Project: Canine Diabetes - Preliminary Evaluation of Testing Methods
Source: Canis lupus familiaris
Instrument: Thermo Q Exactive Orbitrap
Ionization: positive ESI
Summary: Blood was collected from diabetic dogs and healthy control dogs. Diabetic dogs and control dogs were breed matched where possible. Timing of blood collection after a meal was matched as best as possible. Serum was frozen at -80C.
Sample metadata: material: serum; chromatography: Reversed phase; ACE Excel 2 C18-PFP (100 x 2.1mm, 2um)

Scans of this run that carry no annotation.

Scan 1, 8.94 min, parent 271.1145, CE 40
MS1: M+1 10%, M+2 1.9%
56.0630 501
76.9681 491
92.0835 772
105.0691 473
197.0786 887
271.1154 999

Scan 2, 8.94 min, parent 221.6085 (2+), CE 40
52.9342 996
68.6372 999
101.6183 894
105.8330 754
154.4465 888
242.7767 944

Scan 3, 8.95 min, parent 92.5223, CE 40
50.3844 471
60.9582 999
63.8758 414
86.5540 495

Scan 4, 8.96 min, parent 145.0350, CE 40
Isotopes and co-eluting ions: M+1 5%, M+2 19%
56.9651 42
62.9294 285
78.9968 69
84.9597 165
90.0199 37
97.0076 259
99.0035 46
102.9704 48
121.9660 384
122.0190 999
145.0355 37

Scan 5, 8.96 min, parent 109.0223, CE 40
72.9372 47
77.9989 50
86.0064 109
87.0040 999
90.9477 34
96.0095 254

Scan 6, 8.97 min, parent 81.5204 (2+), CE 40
51.3780 81
56.5885 93
56.9651 999
61.2964 88
63.4027 92
64.5323 97
67.5099 648
76.5152 710
87.0181 87
112.9164 95
119.3125 110

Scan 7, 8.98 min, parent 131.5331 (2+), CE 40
56.9651 234
60.0448 102
76.5152 514
77.0128 176
85.5206 489
86.0179 127
87.0040 905
88.0042 615
88.0230 260
96.0094 236
97.0095 999
97.0285 159
98.0072 291
99.5119 189
106.0146 159
113.9637 166
115.9642 162
133.9748 185

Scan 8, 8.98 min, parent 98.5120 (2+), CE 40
56.9650 914
57.0450 360
61.9331 76
67.5099 83
68.7530 71
72.0446 133
76.5151 392
79.0182 96
80.4028 77
87.0040 999
90.9481 90
93.5655 76
96.0095 114
113.9636 405
116.6253 82
131.9742 362
164.7365 77

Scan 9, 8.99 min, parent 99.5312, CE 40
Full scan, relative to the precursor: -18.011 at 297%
56.9651 999
83.0131 213
87.0040 955
92.0827 519

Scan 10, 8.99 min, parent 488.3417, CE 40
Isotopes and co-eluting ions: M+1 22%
59.0496 262
64.0621 273
71.9903 311
89.0596 999
147.9886 281

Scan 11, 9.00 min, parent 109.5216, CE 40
72.9373 54
77.9988 39
86.0064 51
87.0040 999
90.9477 26
96.0095 265

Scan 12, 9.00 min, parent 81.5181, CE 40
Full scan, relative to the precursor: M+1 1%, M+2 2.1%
54.0342 50
56.9651 999
67.5101 434
69.4944 55
76.5153 441

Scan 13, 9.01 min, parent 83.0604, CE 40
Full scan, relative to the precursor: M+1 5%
56.0497 195
83.0605 999

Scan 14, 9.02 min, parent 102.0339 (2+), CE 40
56.9651 999
58.5049 86
59.0606 22
60.0447 126
61.0400 41
67.5100 404
76.5151 420
79.0179 322
85.5205 69
88.0232 352
97.0286 38

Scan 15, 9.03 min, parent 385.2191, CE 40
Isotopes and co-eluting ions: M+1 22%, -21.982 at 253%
56.9887 118
65.9556 110
124.9845 113
147.9864 130
385.2224 999

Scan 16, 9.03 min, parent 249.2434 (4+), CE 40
112.0227 815
125.0905 804
140.1434 999
173.6979 859
319.9984 851
336.9718 881
406.8964 908

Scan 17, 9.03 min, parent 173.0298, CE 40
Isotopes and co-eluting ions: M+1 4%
71.9295 231
72.9375 41
89.9398 139
90.9033 258
90.9474 40
97.0077 79
99.0036 461
107.9504 219
122.0191 999
125.9607 287
130.9667 136
146.0594 57
148.9545 33
148.9770 540
149.9407 122
150.0142 645

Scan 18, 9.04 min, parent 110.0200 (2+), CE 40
56.9651 32
72.9372 58
76.5152 34
77.9988 46
85.5206 23
86.0065 23
86.5059 29
87.0040 999
87.5058 48
88.0232 20
90.9474 33
96.0095 273
97.0094 29
98.5120 44
113.9635 280
131.9741 202

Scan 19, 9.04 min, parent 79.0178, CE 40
56.6910 145
56.9651 999
60.0448 388
67.5100 655
71.7419 159
76.5151 342

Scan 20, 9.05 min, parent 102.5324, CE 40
56.9651 999
61.0398 63
79.0179 259
88.0231 387
97.0285 30

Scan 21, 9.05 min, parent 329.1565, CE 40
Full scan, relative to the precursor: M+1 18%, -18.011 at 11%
127.1398 108
131.9461 102
183.0637 128
255.1203 264
329.1567 999

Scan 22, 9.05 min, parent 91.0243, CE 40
50.6116 46
56.2325 52
56.9652 999
58.5047 65
67.5100 442
76.5151 458
79.0180 85
85.5207 88
88.0229 58

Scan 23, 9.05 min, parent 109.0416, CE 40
72.9370 65
74.9978 27
77.9987 42
86.0065 112
87.0041 999
90.9477 35
95.0118 21
96.0093 275

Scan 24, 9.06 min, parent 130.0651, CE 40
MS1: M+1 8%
56.9650 30
72.9371 38
77.9989 37
86.0065 40
87.0040 999
90.9477 31
95.0311 21
96.0095 246
108.9581 23
113.9635 227
130.0651 303

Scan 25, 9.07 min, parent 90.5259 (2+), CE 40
56.9651 999
58.5049 66
59.0979 63
64.4597 56
67.5100 254
76.5152 472
79.0180 221
88.0229 100
92.7386 58
105.2725 59
117.0991 53
138.2825 67
178.9427 58

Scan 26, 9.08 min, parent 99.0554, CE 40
51.0090 267
56.9651 999
70.9034 256
87.0040 470

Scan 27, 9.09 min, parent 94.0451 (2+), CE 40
50.5162 29
59.5214 180
60.0218 22
62.0240 31
68.5265 123
71.0293 999
71.5298 140
72.0279 51
80.0344 407
80.5351 77
81.0331 32
82.5371 79
100.0244 38
118.0347 26

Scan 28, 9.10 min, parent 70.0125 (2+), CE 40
69.0449 999
70.0289 66
70.0404 40
70.0481 66
70.0652 137

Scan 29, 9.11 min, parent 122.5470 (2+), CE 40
56.9651 852
58.5047 96
67.5099 388
70.0126 75
76.5152 391
79.0179 777
79.5198 34
85.5206 51
88.0231 999
88.5249 48
90.5258 38
97.0285 89
99.5310 43

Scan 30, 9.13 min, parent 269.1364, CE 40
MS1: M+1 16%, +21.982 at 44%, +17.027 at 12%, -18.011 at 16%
50.6570 474
50.7807 621
129.2703 481
167.4605 527
269.1342 999

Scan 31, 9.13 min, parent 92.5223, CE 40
55.4027 591
60.9580 999
63.7521 571
65.8214 687
73.1035 545
74.4797 600

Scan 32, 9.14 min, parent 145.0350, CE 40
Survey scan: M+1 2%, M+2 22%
56.9651 48
60.9580 23
62.9294 313
78.9970 55
84.9598 156
97.0078 319
99.0032 54
102.9704 37
121.9660 405
122.0192 999

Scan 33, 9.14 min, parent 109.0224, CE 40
72.9372 68
74.9976 26
77.9989 39
86.0065 76
87.0040 999
90.9476 38
95.0117 23
96.0095 275

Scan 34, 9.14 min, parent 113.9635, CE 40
62.0238 32
71.0291 999
72.9370 35
80.0344 539
90.9478 29
91.0009 40
100.0243 31

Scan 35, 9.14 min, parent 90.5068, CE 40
56.9651 999
58.2478 30
58.5048 81
67.5099 436
76.5153 423
79.0180 47
85.5206 48
88.0232 37

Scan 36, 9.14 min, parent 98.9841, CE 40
56.9651 269
71.0673 52
87.0040 219
98.9840 999

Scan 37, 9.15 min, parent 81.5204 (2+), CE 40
56.9652 999
58.0097 142
62.2260 127
67.5100 243
76.5153 232
86.4876 140
133.9874 143
149.2603 131

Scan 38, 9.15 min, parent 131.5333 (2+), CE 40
56.9652 216
76.5151 406
77.0128 139
85.5204 388
86.0179 147
87.0041 999
88.0041 494
88.0231 244
89.0021 127
96.0094 234
97.0096 994
97.0286 222
98.0072 241
99.5122 184
106.0146 192
113.9636 139
115.9638 175
133.9745 180

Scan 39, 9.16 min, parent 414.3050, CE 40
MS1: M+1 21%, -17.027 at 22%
59.0494 999
144.8827 188
191.8403 193
232.0963 183

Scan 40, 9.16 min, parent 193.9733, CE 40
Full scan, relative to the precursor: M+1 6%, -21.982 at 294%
58.0657 128
105.0703 121
107.0491 172
135.0441 999

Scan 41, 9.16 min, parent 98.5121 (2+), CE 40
56.0499 103
56.9652 845
57.0450 410
57.0531 122
59.6821 98
71.0492 105
72.0445 155
76.5153 217
87.0041 999
88.0229 106
90.3966 85
113.9635 527
131.9742 361

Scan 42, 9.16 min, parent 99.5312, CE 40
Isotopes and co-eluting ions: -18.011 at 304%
50.2258 252
50.2340 224
56.9651 999
67.5102 523
76.5153 576
78.3947 306

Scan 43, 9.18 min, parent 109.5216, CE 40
72.9373 59
77.9988 54
86.0066 50
87.0040 999
90.9477 39
96.0095 220

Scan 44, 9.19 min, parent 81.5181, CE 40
54.0341 69
56.9651 999
63.9613 63
71.0291 88

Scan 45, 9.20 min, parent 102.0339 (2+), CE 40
56.9651 999
58.5049 111
59.0606 44
60.0447 184
61.0398 56
67.5100 413
76.5151 465
79.0179 219
85.5206 88
88.0231 373
97.0282 27

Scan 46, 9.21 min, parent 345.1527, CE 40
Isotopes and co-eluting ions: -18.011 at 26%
81.0695 610
95.4786 426
98.7623 467
102.0912 999
241.1108 470

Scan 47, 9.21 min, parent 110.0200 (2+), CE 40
56.9650 24
72.9370 50
76.5152 34
77.9988 53
86.0066 31
86.5055 41
87.0040 999
87.5053 41
88.0041 21
90.9476 36
96.0095 286
97.0095 41
98.5121 63
113.9635 320
131.9740 211

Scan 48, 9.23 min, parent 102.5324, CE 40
56.9651 999
60.0448 32
61.0400 81
79.0179 287
88.0231 311
97.0286 41

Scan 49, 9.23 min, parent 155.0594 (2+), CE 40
56.9650 222
67.0545 50
69.0699 52
72.9372 999
78.9907 42
81.0698 55
84.9594 46
90.9478 629
95.0853 61
108.9580 212
109.1014 53
110.2651 44
113.9636 554
131.9740 681
141.0482 42
175.0277 625
193.0386 485
284.1213 41

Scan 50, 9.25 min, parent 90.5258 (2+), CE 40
54.4403 77
56.9652 999
62.8271 82
67.5098 437
76.5151 424
79.0177 98
106.7439 77
113.2804 93
174.8323 82

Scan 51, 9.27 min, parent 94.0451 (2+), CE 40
50.5161 32
59.5213 215
60.0218 26
62.0240 46
68.5265 127
71.0291 999
71.5297 140
72.0280 74
80.0344 449
80.5351 60
81.0333 33
82.5371 98
100.0242 47
118.0350 33

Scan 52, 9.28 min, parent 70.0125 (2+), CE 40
56.9650 999
91.6787 866
111.1696 856

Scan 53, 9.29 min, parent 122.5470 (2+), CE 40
56.9651 861
58.5048 101
67.5100 397
70.0126 72
76.5152 419
79.0179 809
79.5198 31
85.5206 52
88.0231 999
88.5251 43
90.5259 41
97.0285 82
99.5309 50

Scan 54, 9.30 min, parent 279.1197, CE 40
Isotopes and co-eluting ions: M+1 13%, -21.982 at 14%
65.0259 76
70.9257 67
92.0827 139
177.2025 76
279.1204 999

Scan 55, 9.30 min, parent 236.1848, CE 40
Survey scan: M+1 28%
56.2093 951
73.0289 823
74.4170 851
108.7635 859
174.6700 999

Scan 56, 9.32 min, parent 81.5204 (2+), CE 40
52.0029 226
54.0341 290
56.6698 208
56.9651 999
67.5100 304
76.5151 296
107.8142 266
113.8491 215
127.9416 217
135.1946 194

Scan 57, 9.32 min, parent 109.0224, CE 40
72.9372 65
74.9978 28
77.9989 32
86.0064 104
87.0040 999
90.9477 28
95.0118 28
96.0094 268

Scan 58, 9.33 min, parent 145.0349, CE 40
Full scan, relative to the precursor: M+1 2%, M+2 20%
56.9652 21
60.9580 45
62.9294 338
78.9971 58
81.0144 41
84.9598 158
90.0198 56
97.0078 296
99.0035 55
102.9704 47
121.9661 475
122.0192 999

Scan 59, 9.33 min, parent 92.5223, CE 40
55.5973 811
59.7359 712
60.9582 999
75.1073 703

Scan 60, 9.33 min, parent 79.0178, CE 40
51.4952 200
56.9651 999
60.0446 330
61.0399 238
76.5151 276
